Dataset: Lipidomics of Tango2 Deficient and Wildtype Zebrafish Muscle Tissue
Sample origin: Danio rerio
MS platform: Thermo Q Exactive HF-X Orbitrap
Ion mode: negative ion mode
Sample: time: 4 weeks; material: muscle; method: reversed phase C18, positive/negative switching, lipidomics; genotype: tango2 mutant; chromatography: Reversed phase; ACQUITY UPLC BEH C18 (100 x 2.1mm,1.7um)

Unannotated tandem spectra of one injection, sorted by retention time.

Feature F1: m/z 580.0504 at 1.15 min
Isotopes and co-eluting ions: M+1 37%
57.0335 3% / 59.0128 1% / 60.9113 1%
61.9872 1% / 87.0078 3% / 95.0494 1%
97.0647 2% / 99.0443 1% / 112.9847 2%
113.0600 2% / 160.8428 1% / 162.8384 1%
352.1499 1% / 367.0345 8% / 491.0479 2%
559.0369 2% / 560.0439 1% / 580.0500 100%

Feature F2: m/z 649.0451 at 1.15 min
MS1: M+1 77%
57.0334 4% / 68.9948 5% / 87.0077 5%
95.0489 2% / 97.0649 4% / 99.0440 2%
112.9847 10% / 191.9732 3% / 213.0148 4%
347.0124 3% / 353.0217 2% / 367.0194 2%
385.0127 2% / 387.0237 3% / 435.0229 20%
531.3040 3% / 629.0406 3% / 649.0451 100%

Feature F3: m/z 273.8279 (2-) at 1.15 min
68.9947 7% / 112.9847 21% / 144.8709 7%
160.8416 4% / 179.8401 100% / 215.1581 4%
238.8583 4% / 273.8276 16%

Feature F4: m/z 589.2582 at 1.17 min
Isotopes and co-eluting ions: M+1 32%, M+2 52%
57.0336 6% / 68.9947 11% / 87.0078 9%
97.0650 5% / 112.9847 26% / 121.0288 6%
165.0188 10% / 217.8210 9% / 531.3008 100%
589.2587 28%

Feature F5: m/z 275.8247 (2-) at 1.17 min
57.0335 71% / 59.0128 48% / 60.5824 31%
73.0287 28% / 87.0078 100% / 95.0490 19%
97.0651 27% / 99.0439 19% / 113.0599 23%
124.0066 32% / 125.0600 24% / 127.0502 29%
143.0705 40% / 144.0728 18% / 147.4732 20%
218.0543 27% / 218.3226 42% / 218.3490 40%

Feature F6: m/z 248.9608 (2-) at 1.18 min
58.9904 11% / 68.9947 27% / 112.9847 97%
152.9775 7% / 154.9732 100%

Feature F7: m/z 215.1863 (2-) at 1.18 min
57.0336 13% / 59.0127 14% / 61.9873 9%
73.0283 13% / 83.0491 6% / 87.0077 24%
97.0646 7% / 111.0439 7% / 111.0804 9%
125.0964 47% / 127.0758 9% / 153.0915 24%
157.0121 10% / 166.9921 6% / 171.1023 100%
171.1375 10% / 194.9864 10% / 219.1239 8%

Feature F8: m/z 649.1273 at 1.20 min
57.0333 17% / 68.9946 38% / 87.0078 14%
97.0647 14% / 112.9847 83% / 176.0717 30%
191.9737 85% / 213.0131 17% / 257.0131 14%
275.0239 33% / 353.0219 58% / 367.0175 11%
380.0328 21% / 385.0103 20% / 386.0195 56%
387.0240 16% / 435.0228 100% / 629.0377 15%

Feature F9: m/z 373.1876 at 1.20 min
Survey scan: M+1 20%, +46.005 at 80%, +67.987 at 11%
57.0335 69% / 59.0128 33% / 73.0285 16%
87.0078 100% / 89.0235 14% / 95.0494 45%
97.0650 33% / 99.0443 26% / 113.0599 82%
127.0394 12% / 137.0597 14% / 143.0708 15%
145.0500 12% / 155.0710 13% / 159.0658 15%
215.7684 46% / 352.9878 12% / 373.1848 79%

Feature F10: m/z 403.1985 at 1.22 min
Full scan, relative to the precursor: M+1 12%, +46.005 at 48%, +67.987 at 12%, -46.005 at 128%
57.0335 53% / 59.0128 37% / 71.0127 11%
73.0286 19% / 87.0078 100% / 95.0494 27%
97.0649 37% / 99.0441 48% / 101.0237 12%
113.0598 39% / 127.0393 10% / 143.0710 17%
145.0504 14% / 159.0662 16% / 185.0825 16%
189.1029 10% / 216.1060 51% / 403.1955 93%

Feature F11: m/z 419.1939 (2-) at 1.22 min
57.0336 61% / 59.0130 24% / 60.7401 17%
73.0287 27% / 87.0078 100% / 95.0495 29%
97.0651 41% / 99.0441 38% / 101.0235 13%
113.0600 56% / 127.0393 13% / 135.0307 20%
145.0502 21% / 159.0659 22% / 215.8891 95%
267.0752 25% / 301.6621 12% / 378.9876 12%

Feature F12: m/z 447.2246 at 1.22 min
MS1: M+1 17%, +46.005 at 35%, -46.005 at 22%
57.0335 55% / 59.0128 32% / 71.0127 11%
71.0491 9% / 73.0284 15% / 78.9580 66%
87.0078 100% / 89.0233 10% / 95.0493 38%
97.0648 48% / 99.0443 37% / 113.0600 46%
127.0389 14% / 143.0705 13% / 145.0501 18%
149.0003 51% / 159.0650 22% / 259.1202 22%

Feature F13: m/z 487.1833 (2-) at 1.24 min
57.0336 18% / 59.0129 12% / 73.0397 66%
85.0398 8% / 87.0077 26% / 95.0495 6%
97.0651 13% / 99.0443 9% / 112.9847 9%
113.0598 14% / 121.0294 6% / 127.0395 6%
129.0550 7% / 143.0711 6% / 173.0580 8%
215.4818 41% / 259.1067 100% / 487.1835 59%

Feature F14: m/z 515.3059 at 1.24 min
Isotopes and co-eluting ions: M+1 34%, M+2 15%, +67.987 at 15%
57.0335 2% / 59.0127 1% / 71.0127 1%
87.0077 2% / 95.0494 1% / 96.9591 8%
97.0648 1% / 99.0445 1% / 112.9846 1%
113.0603 1% / 121.0286 4% / 133.0652 2%
149.0242 1% / 165.0193 3% / 177.0555 3%
215.8944 5% / 447.1364 1% / 515.3057 100%

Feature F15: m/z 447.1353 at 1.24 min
57.0335 5% / 59.0129 2% / 73.0282 1%
78.9580 8% / 87.0077 8% / 89.0230 1%
95.0492 3% / 97.0649 3% / 99.0440 3%
113.0598 4% / 127.0390 1% / 129.0551 1%
145.0495 2% / 149.0002 6% / 159.0652 2%
179.0107 2% / 259.1198 2% / 447.1351 100%

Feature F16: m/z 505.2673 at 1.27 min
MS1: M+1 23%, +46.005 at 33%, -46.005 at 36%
57.0336 70% / 59.0128 33% / 68.9943 18%
71.0125 18% / 73.0284 19% / 87.0078 100%
89.0236 21% / 95.0492 31% / 97.0649 51%
99.0440 47% / 112.9847 20% / 113.0599 49%
127.0388 17% / 145.0500 21% / 159.0657 23%
217.9433 58% / 259.1172 17% / 505.2634 47%

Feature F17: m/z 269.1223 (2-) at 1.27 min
57.0336 3% / 59.0128 1% / 72.9921 5%
73.0285 3% / 87.0077 1% / 126.9042 2%
135.0305 4% / 181.1597 3% / 183.0117 1%
184.0194 1% / 197.0276 6% / 198.0354 5%
216.4012 2% / 225.1498 3% / 225.1871 2%
228.9890 1% / 251.1657 4% / 269.1217 100%

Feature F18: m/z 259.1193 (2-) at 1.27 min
57.0336 23% / 59.0128 48% / 73.0285 12%
87.0078 100% / 95.0491 8% / 97.0650 8%
99.0442 22% / 111.0808 11% / 113.0598 17%
127.0393 7% / 145.0500 9% / 153.0915 5%
185.1180 5% / 213.1494 5% / 218.1204 7%
241.1076 8% / 241.1447 6% / 259.1197 80%

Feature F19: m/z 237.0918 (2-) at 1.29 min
57.0334 1% / 79.9564 11% / 80.9643 1%
96.9589 1% / 106.9800 2% / 207.0802 1%
216.9901 2% / 217.4336 1% / 217.4600 1%
237.0915 100%

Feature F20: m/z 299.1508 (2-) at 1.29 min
57.0336 23% / 59.0128 15% / 73.0284 17%
87.0078 100% / 97.0650 18% / 99.0442 8%
113.0600 17% / 125.0602 13% / 143.0704 15%
215.4595 17% / 225.1496 10% / 237.1861 33%
253.1810 22% / 255.1975 14% / 263.1659 12%
278.9835 8% / 281.1767 26% / 299.1504 95%

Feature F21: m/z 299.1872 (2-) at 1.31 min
57.0335 10% / 59.0128 9% / 73.0285 10%
85.0285 4% / 87.0078 52% / 97.0650 10%
113.0599 8% / 125.0600 5% / 143.0705 7%
213.1498 4% / 225.1498 6% / 237.1861 17%
253.1814 12% / 255.1976 8% / 263.1648 6%
278.9846 5% / 281.1758 16% / 299.1877 100%

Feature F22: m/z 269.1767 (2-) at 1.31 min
57.0335 7% / 59.0128 4% / 72.0207 4%
72.9921 12% / 73.0285 9% / 87.0077 4%
126.9044 5% / 135.0307 7% / 139.1125 4%
181.1597 8% / 197.0272 7% / 197.1537 4%
198.0353 6% / 225.1493 6% / 225.1862 5%
227.1647 4% / 251.1654 15% / 269.1754 100%

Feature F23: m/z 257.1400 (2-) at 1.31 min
57.0335 12% / 59.0128 9% / 73.0285 11%
85.0287 4% / 87.0078 28% / 89.0235 4%
97.0649 6% / 145.0613 9% / 169.1231 9%
177.1280 8% / 183.1027 5% / 195.1390 14%
195.1742 9% / 211.1336 8% / 213.1495 11%
239.1300 9% / 239.1653 7% / 257.1397 100%

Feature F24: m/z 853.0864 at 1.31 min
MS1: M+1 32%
60.9075 49% / 60.9105 38% / 68.9941 25%
99.0079 22% / 112.9849 30% / 169.0769 23%
702.3441 50% / 853.0931 100%

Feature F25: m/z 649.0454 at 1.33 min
57.0335 4% / 68.9946 2% / 87.0076 3%
89.0234 3% / 97.0647 3% / 112.9846 6%
176.0719 2% / 191.9738 8% / 213.0159 3%
215.2037 11% / 215.2307 9% / 275.0242 4%
353.0213 4% / 385.0147 3% / 386.0197 7%
435.0238 20% / 629.0432 3% / 649.0442 100%

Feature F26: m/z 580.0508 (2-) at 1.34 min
57.0334 1% / 58.6257 1% / 60.5525 1%
87.0076 2% / 97.0647 1% / 99.0445 1%
112.9843 1% / 113.0603 2% / 219.3000 2%
219.3261 2% / 247.5315 1% / 346.0871 1%
347.0283 1% / 367.0353 9% / 491.0467 1%
559.0397 1% / 560.0422 2% / 580.0504 100%

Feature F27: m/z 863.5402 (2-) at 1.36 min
213.0118 37% / 246.7989 32% / 387.0206 42%
435.0188 100% / 580.0445 32% / 1246.0735 32%

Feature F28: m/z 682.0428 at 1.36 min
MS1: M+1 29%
97.0656 4% / 112.9846 9% / 143.0106 23%
213.0146 38% / 214.8592 4% / 215.7895 8%
215.8153 33% / 239.0125 8% / 319.1129 4%
425.0233 4% / 453.0335 100% / 650.0518 5%
682.0454 43%

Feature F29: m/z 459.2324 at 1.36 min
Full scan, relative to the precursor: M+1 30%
57.0335 3% / 59.0126 2% / 78.9582 4%
87.0079 3% / 97.0646 2% / 113.0597 2%
191.1075 43% / 219.0293 2% / 245.0909 40%
459.2304 100%

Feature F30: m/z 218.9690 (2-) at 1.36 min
57.0336 16% / 59.0128 13% / 60.9148 12%
87.0080 39% / 88.0395 20% / 89.0233 32%
99.0445 12% / 133.0653 57% / 170.9874 13%
173.0603 28% / 174.9895 100% / 175.0379 18%
177.0913 12% / 178.9926 25% / 190.9871 41%
191.0709 36% / 198.9814 21% / 198.9994 36%
